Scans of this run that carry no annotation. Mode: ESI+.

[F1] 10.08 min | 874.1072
190.898 , 11
872.599 , 125
874.106 , 1000

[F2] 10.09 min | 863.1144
99.079 , 394
115.074 , 427
117.089 , 977
157.103 , 406
157.119 , 516
175.132 , 766
186.122 , 339
233.174 , 582
313.198 , 362
331.209 , 354
389.251 , 1000
447.293 , 959
448.299 , 312
505.335 , 686
563.377 , 854
564.378 , 356
621.419 , 725
679.466 , 947
737.503 , 754
738.506 , 341
795.550 , 484
853.584 , 486

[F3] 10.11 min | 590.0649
117.960 , 11
142.937 , 49
174.066 , 15
175.065 , 8
189.003 , 8
215.149 , 9
232.116 , 13
247.048 , 11
249.062 , 10
262.135 , 8
307.109 , 9
309.102 , 8
333.204 , 10
389.245 , 8
505.335 , 13
539.278 , 8
590.065 , 1000

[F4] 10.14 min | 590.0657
115.963 , 8
117.962 , 8
142.937 , 67
155.077 , 15
174.069 , 18
175.067 , 7
177.128 , 7
191.021 , 10
207.099 , 8
247.042 , 17
249.061 , 11
307.107 , 21
366.144 , 7
447.292 , 9
505.333 , 8
539.268 , 12
559.016 , 13
563.382 , 8
590.064 , 1000

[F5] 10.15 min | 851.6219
87.042 , 165
99.079 , 232
101.095 , 114
108.085 , 622
115.074 , 432
117.089 , 889
118.094 , 82
137.106 , 237
142.937 , 83
157.121 , 353
159.137 , 73
166.126 , 146
173.117 , 61
175.132 , 1000
176.134 , 106
195.147 , 100
233.174 , 442
251.185 , 88
349.257 , 62
367.266 , 179
425.312 , 91
541.400 , 78

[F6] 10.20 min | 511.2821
117.955 , 86
142.937 , 1000
274.797 , 55
316.794 , 66
318.791 , 291
336.800 , 75
363.788 , 64
381.795 , 74
408.784 , 106
426.794 , 59
453.781 , 60

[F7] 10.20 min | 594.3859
117.957 , 90
142.937 , 1000
191.021 , 80
203.094 , 80
209.033 , 66
249.048 , 62
307.098 , 108
389.251 , 97
423.184 , 65
481.227 , 57
511.277 , 129
563.378 , 105
590.732 , 216
591.068 , 556
591.409 , 150
591.737 , 75

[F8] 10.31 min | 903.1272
738.506 , 9
901.620 , 132
903.128 , 1000

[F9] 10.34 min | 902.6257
389.250 , 5
563.382 , 6
621.413 , 8
895.773 , 6
902.625 , 1000

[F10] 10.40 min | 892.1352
99.079 , 403
115.073 , 306
117.089 , 949
157.102 , 455
157.120 , 398
175.131 , 591
186.123 , 532
233.173 , 496
331.209 , 322
389.250 , 816
447.294 , 1000
505.335 , 713
506.338 , 272
563.376 , 736
621.417 , 928
679.461 , 716
680.469 , 291
737.504 , 847
738.501 , 311
795.545 , 658
796.546 , 267
853.592 , 309

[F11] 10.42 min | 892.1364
99.079 , 255
115.074 , 302
117.090 , 1000
157.101 , 372
157.120 , 289
175.130 , 946
186.122 , 584
233.175 , 393
313.194 , 296
331.210 , 330
389.251 , 659
447.291 , 819
505.335 , 664
563.377 , 773
564.380 , 283
621.419 , 823
679.459 , 833
680.466 , 377
737.507 , 524
738.499 , 240
795.545 , 622
853.593 , 367

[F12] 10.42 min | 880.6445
87.043 , 158
99.078 , 266
101.094 , 77
108.084 , 605
115.074 , 477
115.962 , 95
117.090 , 1000
118.091 , 64
137.107 , 172
157.121 , 384
159.136 , 131
166.125 , 250
173.118 , 79
175.131 , 782
176.136 , 83
190.901 , 59
204.152 , 122
233.173 , 459
291.214 , 102
367.273 , 97
425.311 , 76
483.355 , 115

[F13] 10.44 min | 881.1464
87.044 , 216
97.064 , 124
99.080 , 278
101.096 , 126
108.084 , 653
115.074 , 441
116.078 , 91
117.090 , 1000
117.961 , 72
137.104 , 406
157.121 , 225
166.126 , 220
173.112 , 66
175.132 , 673
195.146 , 64
204.153 , 74
233.174 , 335
251.183 , 112
291.217 , 99
309.224 , 112
425.318 , 191
483.353 , 117

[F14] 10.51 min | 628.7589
117.958 , 55
266.996 , 38
286.890 , 27
355.070 , 66
625.047 , 27
628.759 , 1000

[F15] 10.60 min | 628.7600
115.074 , 8
117.092 , 8
174.070 , 26
191.020 , 8
203.094 , 18
204.090 , 8
223.060 , 8
232.114 , 19
247.048 , 7
250.863 , 11
261.131 , 12
307.101 , 12
355.066 , 13
356.064 , 8
380.247 , 9
389.245 , 15
447.292 , 11
505.327 , 12
539.271 , 8
563.377 , 8
621.411 , 13
628.759 , 1000

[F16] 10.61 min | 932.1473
389.246 , 9
505.330 , 11
621.433 , 9
622.420 , 10
930.638 , 55
932.149 , 1000

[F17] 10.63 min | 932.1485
115.964 , 9
117.089 , 12
177.118 , 8
206.137 , 7
447.297 , 8
505.328 , 8
930.641 , 36
932.147 , 1000

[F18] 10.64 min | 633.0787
115.965 , 66
174.071 , 54
175.072 , 44
189.002 , 69
191.020 , 48
247.047 , 56
249.062 , 93
305.081 , 54
307.102 , 68
389.246 , 49
423.187 , 44
447.292 , 86
481.234 , 56
505.338 , 54
563.374 , 91
621.422 , 94
629.101 , 178
629.426 , 768
629.764 , 1000
630.098 , 524
630.425 , 175
630.766 , 49

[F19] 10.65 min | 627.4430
99.080 , 38
117.090 , 34
155.079 , 30
174.072 , 58
175.132 , 35
203.094 , 78
232.112 , 82
249.056 , 39
307.101 , 32
380.244 , 29
389.252 , 36
415.978 , 29
447.291 , 34
457.989 , 43
477.993 , 31
505.335 , 42
542.007 , 81
560.022 , 35
621.417 , 50
624.036 , 1000
625.034 , 162
625.315 , 31

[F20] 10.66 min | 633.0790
99.079 , 41
115.964 , 50
117.958 , 47
174.070 , 105
189.003 , 39
247.046 , 88
249.063 , 90
250.861 , 68
261.133 , 47
307.104 , 85
389.247 , 55
481.229 , 44
505.338 , 90
539.272 , 46
563.383 , 71
564.378 , 42
621.423 , 145
629.098 , 91
629.427 , 664
629.763 , 1000
630.097 , 500
630.432 , 175

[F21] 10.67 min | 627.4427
117.090 , 59
155.077 , 58
174.070 , 105
175.070 , 43
203.089 , 71
223.062 , 29
232.110 , 46
266.997 , 30
355.068 , 32
395.971 , 34
447.285 , 36
467.309 , 42
479.995 , 31
481.245 , 33
505.329 , 33
539.271 , 33
541.007 , 32
542.011 , 85
560.019 , 41
621.416 , 49
624.035 , 1000
625.042 , 136

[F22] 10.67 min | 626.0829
174.070 , 12
289.944 , 11
331.954 , 10
393.973 , 17
394.975 , 12
413.977 , 14
415.971 , 16
416.972 , 11
455.988 , 16
456.990 , 16
457.986 , 11
476.993 , 21
477.988 , 23
478.992 , 39
540.008 , 41
541.009 , 103
542.013 , 19
558.020 , 13
559.018 , 32
622.030 , 88
623.032 , 1000
624.034 , 217

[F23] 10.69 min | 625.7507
269.936 , 14
289.942 , 15
331.953 , 18
351.961 , 22
393.970 , 44
394.967 , 15
413.975 , 22
415.973 , 21
455.989 , 26
456.990 , 16
475.994 , 35
476.999 , 17
477.991 , 49
478.990 , 30
540.007 , 111
541.009 , 90
542.013 , 15
558.018 , 42
559.019 , 34
622.029 , 587
623.032 , 1000
624.034 , 183

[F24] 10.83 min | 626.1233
289.941 , 18
351.959 , 11
393.971 , 11
394.972 , 13
413.976 , 11
414.976 , 11
415.972 , 14
416.972 , 13
456.990 , 16
475.997 , 11
476.996 , 20
477.986 , 17
478.991 , 38
540.006 , 33
541.009 , 112
542.009 , 26
559.019 , 33
622.028 , 74
623.031 , 1000
624.034 , 223

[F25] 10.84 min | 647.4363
117.089 , 120
118.092 , 68
174.070 , 102
203.091 , 94
204.085 , 83
261.138 , 116
290.152 , 102
322.199 , 73
337.104 , 277
389.252 , 168
390.250 , 72
409.271 , 103
447.297 , 91
466.797 , 101
467.307 , 81
467.806 , 118
505.334 , 78
539.271 , 72
583.399 , 69
621.419 , 167
643.722 , 79
647.438 , 1000

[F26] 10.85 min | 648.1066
115.962 , 7
157.121 , 10
174.069 , 17
203.089 , 6
233.109 , 7
247.051 , 8
249.048 , 9
261.132 , 12
307.094 , 7
337.103 , 28
338.110 , 8
351.226 , 6
365.146 , 6
371.737 , 7
389.247 , 9
447.291 , 7
467.307 , 8
496.835 , 7
505.340 , 12
563.372 , 10
621.415 , 12
648.106 , 1000

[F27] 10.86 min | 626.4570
117.089 , 21
175.131 , 12
354.954 , 11
393.972 , 14
394.968 , 15
414.975 , 13
415.975 , 13
416.976 , 16
456.986 , 16
458.985 , 15
476.998 , 18
477.996 , 28
478.992 , 45
540.003 , 35
541.010 , 123
542.013 , 31
558.019 , 11
559.018 , 37
560.026 , 13
622.030 , 29
623.033 , 1000
624.033 , 268

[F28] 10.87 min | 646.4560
115.962 , 432
117.960 , 718
157.118 , 396
174.071 , 882
191.027 , 459
203.091 , 486
204.088 , 723
232.108 , 777
233.113 , 687
249.063 , 659
337.105 , 718
380.246 , 527
389.249 , 614
409.272 , 813
438.287 , 1000
447.295 , 773
467.315 , 396
467.801 , 555
505.340 , 545
554.373 , 559
563.378 , 518
643.131 , 473

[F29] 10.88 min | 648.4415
117.089 , 11
117.959 , 5
174.068 , 6
189.002 , 6
191.022 , 7
203.091 , 7
232.113 , 7
251.058 , 7
261.136 , 5
307.099 , 9
337.105 , 22
365.153 , 8
389.249 , 9
438.288 , 10
438.792 , 7
447.291 , 9
467.300 , 6
481.222 , 5
505.338 , 9
554.369 , 5
621.416 , 7
648.440 , 1000

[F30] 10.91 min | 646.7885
117.088 , 381
155.078 , 418
160.982 , 298
174.071 , 557
175.069 , 344
186.124 , 455
203.089 , 538
232.114 , 670
233.110 , 503
249.062 , 492
261.135 , 635
337.104 , 942
351.220 , 566
380.245 , 432
389.246 , 328
409.268 , 561
438.287 , 400
447.293 , 1000
467.309 , 517
481.225 , 404
505.330 , 573
563.375 , 485

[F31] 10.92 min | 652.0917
115.963 , 12
117.958 , 13
174.071 , 17
203.094 , 11
232.111 , 11
247.046 , 10
307.104 , 24
337.104 , 73
338.106 , 22
389.250 , 12
423.185 , 10
447.292 , 13
505.330 , 19
563.375 , 28
621.422 , 18
648.110 , 57
648.440 , 575
648.774 , 1000
649.110 , 657
649.442 , 194
649.780 , 65
650.114 , 23

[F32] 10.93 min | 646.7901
117.091 , 448
117.960 , 544
155.076 , 493
174.069 , 707
203.091 , 595
232.111 , 669
249.064 , 408
261.131 , 544
313.200 , 509
337.102 , 1000
380.246 , 680
389.251 , 496
409.267 , 640
409.769 , 453
438.288 , 763
447.288 , 768
467.307 , 579
467.808 , 400
525.349 , 408
554.380 , 451
563.375 , 608
621.423 , 829

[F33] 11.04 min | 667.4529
117.957 , 54
119.954 , 18
261.132 , 17
467.313 , 19
648.103 , 32
648.443 , 57
664.477 , 25
667.454 , 1000

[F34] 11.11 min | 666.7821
389.260 , 51
447.295 , 39
467.302 , 31
467.809 , 32
648.119 , 27
663.470 , 30
664.465 , 54
666.783 , 1000

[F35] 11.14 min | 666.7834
186.124 , 38
313.197 , 29
331.207 , 26
342.214 , 33
380.244 , 29
389.247 , 32
409.264 , 51
423.192 , 32
438.282 , 43
447.287 , 29
467.311 , 41
467.818 , 26
505.334 , 32
563.373 , 35
621.407 , 31
663.456 , 50
666.782 , 1000

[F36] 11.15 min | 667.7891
496.326 , 5
667.789 , 1000

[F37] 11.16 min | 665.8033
115.965 , 406
337.106 , 444
389.252 , 515
409.274 , 724
438.287 , 1000
438.794 , 552
439.293 , 469
447.298 , 640
467.809 , 469
496.835 , 624
505.334 , 502
563.383 , 473
621.437 , 694
632.422 , 435
662.531 , 418
662.853 , 464
663.388 , 494
663.454 , 418
663.565 , 410

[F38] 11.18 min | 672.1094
174.073 , 19
247.045 , 18
249.041 , 21
249.062 , 24
309.097 , 21
389.247 , 20
481.229 , 32
597.317 , 39
621.427 , 28
664.178 , 18
667.461 , 27
667.779 , 27
668.121 , 235
668.283 , 19
668.454 , 1000
668.793 , 933
668.986 , 19
669.124 , 344
669.338 , 20
669.459 , 125
669.799 , 22
672.113 , 156

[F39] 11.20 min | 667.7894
666.781 , 11
667.117 , 19
667.454 , 929
667.789 , 1000
668.124 , 650

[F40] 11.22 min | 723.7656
667.454 , 795
667.788 , 1000
668.123 , 525
668.455 , 257
668.795 , 87
685.442 , 98
686.433 , 40

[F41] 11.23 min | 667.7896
666.786 , 8
667.119 , 8
667.455 , 858
667.789 , 1000
668.124 , 622

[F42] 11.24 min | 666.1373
117.091 , 797
186.124 , 555
365.137 , 465
380.248 , 693
389.253 , 1000
409.273 , 610
409.768 , 526
438.291 , 819
438.793 , 490
447.293 , 835
495.265 , 922
496.324 , 842
505.335 , 564
525.357 , 474
551.317 , 761
563.371 , 539
621.419 , 652
663.193 , 478
663.471 , 703
664.466 , 542

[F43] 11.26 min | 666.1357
117.089 , 127
380.245 , 160
389.249 , 259
409.273 , 225
438.291 , 153
439.205 , 388
447.291 , 242
467.309 , 247
495.268 , 1000
496.267 , 397
551.327 , 616
552.333 , 219
563.384 , 135
607.392 , 332
621.415 , 236
663.455 , 211
664.458 , 156

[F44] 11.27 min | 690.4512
107.968 , 26
330.849 , 24
667.337 , 29
667.452 , 697
667.790 , 612
668.123 , 447
668.457 , 178
668.796 , 97
669.123 , 26
686.454 , 84
686.801 , 102
687.134 , 215
687.445 , 1000
687.812 , 66
688.151 , 28
688.452 , 244

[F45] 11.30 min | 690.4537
90.976 , 22
115.962 , 28
129.985 , 18
204.090 , 19
330.839 , 18
667.455 , 688
667.534 , 24
667.790 , 1000
667.944 , 22
668.054 , 25
668.125 , 601
668.460 , 222
668.796 , 64
669.138 , 17
686.141 , 21
686.436 , 52
686.804 , 244
687.135 , 511
687.454 , 815
687.806 , 168
688.135 , 76
688.446 , 121

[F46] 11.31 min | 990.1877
337.100 , 35
668.121 , 50
990.189 , 1000

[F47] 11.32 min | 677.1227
337.107 , 118
365.137 , 320
366.137 , 48
409.266 , 71
674.126 , 55
677.120 , 1000

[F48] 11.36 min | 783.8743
337.107 , 63
667.454 , 146
667.788 , 51
668.118 , 93
687.135 , 47
781.194 , 90
782.196 , 117
783.875 , 1000

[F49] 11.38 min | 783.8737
667.461 , 49
667.781 , 76
764.190 , 48
781.186 , 69
782.198 , 65
783.874 , 1000

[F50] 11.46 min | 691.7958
90.975 , 67
216.922 , 47
226.952 , 67
667.459 , 208
667.788 , 260
668.121 , 131
687.806 , 203
688.139 , 1000
688.475 , 613
688.810 , 233
689.141 , 58
689.228 , 51
691.800 , 512

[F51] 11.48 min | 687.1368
685.436 , 15
687.136 , 1000

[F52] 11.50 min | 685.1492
129.986 , 413
380.243 , 595
389.247 , 455
438.292 , 1000
438.788 , 566
448.301 , 422
467.310 , 508
467.805 , 550
505.332 , 868
525.348 , 380
621.439 , 612
679.474 , 463
681.805 , 434
682.612 , 405

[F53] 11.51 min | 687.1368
686.133 , 18
686.461 , 29
686.802 , 837
686.955 , 5
687.137 , 1000
687.266 , 5
687.357 , 5
687.472 , 658

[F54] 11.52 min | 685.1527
331.211 , 494
380.245 , 579
409.276 , 481
438.289 , 723
467.310 , 1000
467.817 , 570
621.415 , 532
679.472 , 579
682.781 , 481
682.942 , 404

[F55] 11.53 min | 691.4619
129.987 , 25
132.987 , 17
158.961 , 24
216.922 , 15
667.448 , 22
687.138 , 65
687.473 , 217
687.803 , 806
688.055 , 18
688.139 , 1000
688.475 , 404
688.810 , 135
689.142 , 40
691.460 , 145

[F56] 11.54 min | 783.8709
639.672 , 25
686.809 , 114
687.135 , 95
687.474 , 70
687.804 , 31
744.839 , 24
781.182 , 53
782.191 , 51
783.876 , 1000

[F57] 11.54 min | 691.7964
90.974 , 53
135.003 , 39
158.960 , 42
216.925 , 41
226.949 , 113
687.150 , 86
687.472 , 147
687.721 , 43
687.808 , 307
688.141 , 1000
688.476 , 671
688.804 , 231
689.136 , 111
691.796 , 219

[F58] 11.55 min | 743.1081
107.966 , 47
129.986 , 63
174.951 , 42
216.923 , 55
686.803 , 711
687.136 , 1000
687.474 , 431
687.800 , 200
688.145 , 101
688.477 , 68
690.396 , 38

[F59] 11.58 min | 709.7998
200.953 , 15
218.922 , 12
365.139 , 25
686.804 , 751
687.057 , 12
687.137 , 1000
687.471 , 467
687.804 , 270
688.138 , 82
688.461 , 20
688.814 , 15
706.150 , 73
706.482 , 58
706.814 , 57
707.170 , 66
707.484 , 12
708.169 , 24

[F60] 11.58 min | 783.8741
129.985 , 26
134.997 , 27
226.953 , 62
686.797 , 85
687.136 , 187
687.471 , 29
687.800 , 35
781.177 , 35
782.192 , 30
783.874 , 1000

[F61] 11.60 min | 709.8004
64.975 , 16
129.986 , 20
226.951 , 25
365.134 , 23
366.142 , 15
686.802 , 760
687.066 , 21
687.137 , 1000
687.472 , 616
687.804 , 340
688.144 , 97
688.471 , 30
688.806 , 20
705.468 , 14
705.816 , 22
706.143 , 139
706.488 , 96
706.825 , 92
707.161 , 105
707.486 , 30
707.821 , 17
708.176 , 35

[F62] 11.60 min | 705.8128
226.948 , 55
265.957 , 22
365.137 , 64
686.445 , 23
686.626 , 30
686.805 , 1000
686.990 , 27
687.135 , 985
687.474 , 708
687.806 , 239
688.130 , 71
705.812 , 559

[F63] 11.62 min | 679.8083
117.090 , 449
175.132 , 299
233.175 , 182
313.198 , 200
337.105 , 260
351.224 , 423
371.239 , 223
380.245 , 680
380.746 , 217
389.249 , 400
409.265 , 743
409.769 , 304
438.288 , 1000
438.790 , 257
447.295 , 456
467.306 , 713
496.332 , 645
496.827 , 321
505.335 , 175
525.351 , 224
553.362 , 181
554.369 , 311

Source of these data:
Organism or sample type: Homo sapiens
Instrument: maXis
Preparation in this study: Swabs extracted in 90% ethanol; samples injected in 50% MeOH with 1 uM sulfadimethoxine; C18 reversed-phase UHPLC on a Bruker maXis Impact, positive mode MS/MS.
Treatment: after probiotic supplement
Clinical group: pregnant
Method: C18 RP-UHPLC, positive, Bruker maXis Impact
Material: vaginal swab
Dataset: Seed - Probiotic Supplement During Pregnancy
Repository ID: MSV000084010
